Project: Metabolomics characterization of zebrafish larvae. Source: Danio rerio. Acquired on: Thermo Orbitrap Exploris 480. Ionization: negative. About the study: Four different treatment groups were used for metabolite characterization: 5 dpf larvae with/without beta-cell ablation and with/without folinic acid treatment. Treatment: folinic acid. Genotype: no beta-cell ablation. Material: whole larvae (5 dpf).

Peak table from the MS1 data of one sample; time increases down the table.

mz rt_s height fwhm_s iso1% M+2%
353.161 135 6.7e4 5 - -
267.091 136 5.6e5 5 - -
555.272 136 5.2e5 5 37 -
291.160 136 5.2e5 7 - -
315.197 136 4.7e5 4 - -
323.186 136 4.5e5 5 - -
388.180 136 4.3e5 6 32 -
279.160 136 3.9e5 7 22 -
434.266 136 3.3e5 5 - -
197.097 136 3.2e5 4 - -
256.065 136 3.2e5 5 - -
236.096 136 3.2e5 5 - -
431.265 136 3.2e5 7 24 -
164.074 136 2.9e5 8 - -
221.082 136 2.7e5 4 - -
295.155 136 2.5e5 5 - -
269.176 136 2.4e5 12 - -
440.211 136 2.3e5 7 - -
630.486 136 2.2e5 4 - -
371.066 136 2.1e5 5 39 -
129.019 136 1.6e5 7 - -
267.160 136 1.6e5 10 - -
297.207 136 1.4e5 7 - -
350.161 136 1.4e5 7 - -
235.170 136 1.3e5 7 - -
339.181 136 1.3e5 5 - -
599.287 136 1.1e5 7 - -
392.211 136 1.1e5 7 - -
621.400 136 1.1e5 10 - -
103.015 136 1.1e5 105 - -
263.165 136 9.8e4 7 - -
309.041 136 9.6e4 7 - -
429.250 136 8.4e4 9 - -
164.035 136 8.4e4 5 - -
277.145 136 7.2e4 9 - -
158.939 136 6.4e4 7 - -
333.207 136 6.4e4 21 - -
631.226 136 6.2e4 3 - -
341.197 136 5.8e4 7 - -
216.562 136 4.2e5 5 20 -
211.134 136 3.8e5 5 - -
115.004 136 3.7e5 6 - -
225.150 136 3.6e5 8 - -
293.049 136 3.4e5 4 - -
158.061 136 3.1e5 11 - -
366.192 136 2.9e5 6 22 -
282.066 136 2.5e5 5 - -
132.827 136 2.4e5 4 - -
530.287 136 2.3e5 5 - -
307.192 136 2.1e5 6 - -
317.212 136 2.0e5 7 - -
324.254 136 1.8e5 16 - -
307.155 136 1.8e5 7 - -
241.108 136 1.8e5 7 - -
359.167 136 1.8e5 6 28 -
177.092 136 1.7e5 4 - -
301.238 136 1.5e5 9 - -
369.192 136 1.4e5 5 - -
213.092 136 1.3e5 3 - -
100.934 136 1.2e5 12 - -
243.160 136 1.2e5 10 - -
91.022 136 1.0e5 4 - -
366.156 136 1.0e5 5 - -
345.032 136 9.6e4 4 - -
267.071 136 9.3e4 5 - -
415.233 136 9.3e4 9 - -
132.823 136 9.3e4 4 - -
289.181 136 9.0e4 7 - -
356.084 136 8.5e4 5 - -
331.264 136 8.1e4 6 - -
235.134 136 7.5e4 5 - -
386.177 136 7.5e4 4 - -
225.055 136 7.4e4 4 - -
249.041 136 7.2e4 3 - -
219.103 136 7.0e4 4 - -
434.131 136 6.9e4 3 - -
404.237 136 6.6e4 9 - -
285.244 136 6.6e4 5 - -
337.238 136 6.3e4 9 - -
197.082 136 6.1e4 4 - -
132.900 136 5.9e4 5 - -
251.129 136 5.3e4 6 - -
234.081 137 3.2e5 9 - -
224.027 137 2.2e5 5 - -
166.040 137 1.9e5 5 - -
447.064 137 1.6e5 5 - -
167.038 137 1.3e5 6 - -
616.276 137 1.2e5 5 - -
234.158 137 1.1e5 5 - -
613.304 137 9.5e4 4 - -
248.043 137 9.4e4 5 - -
241.057 138 5.4e5 5 - -
233.155 138 3.5e5 9 - -
220.088 138 2.0e5 4 - -
225.025 138 1.5e5 5 - -
149.010 138 1.1e5 5 - -
266.070 138 9.8e4 5 - -
179.071 138 9.2e4 3 - -
372.166 138 8.9e4 5 - -
311.150 138 7.2e4 3 - -
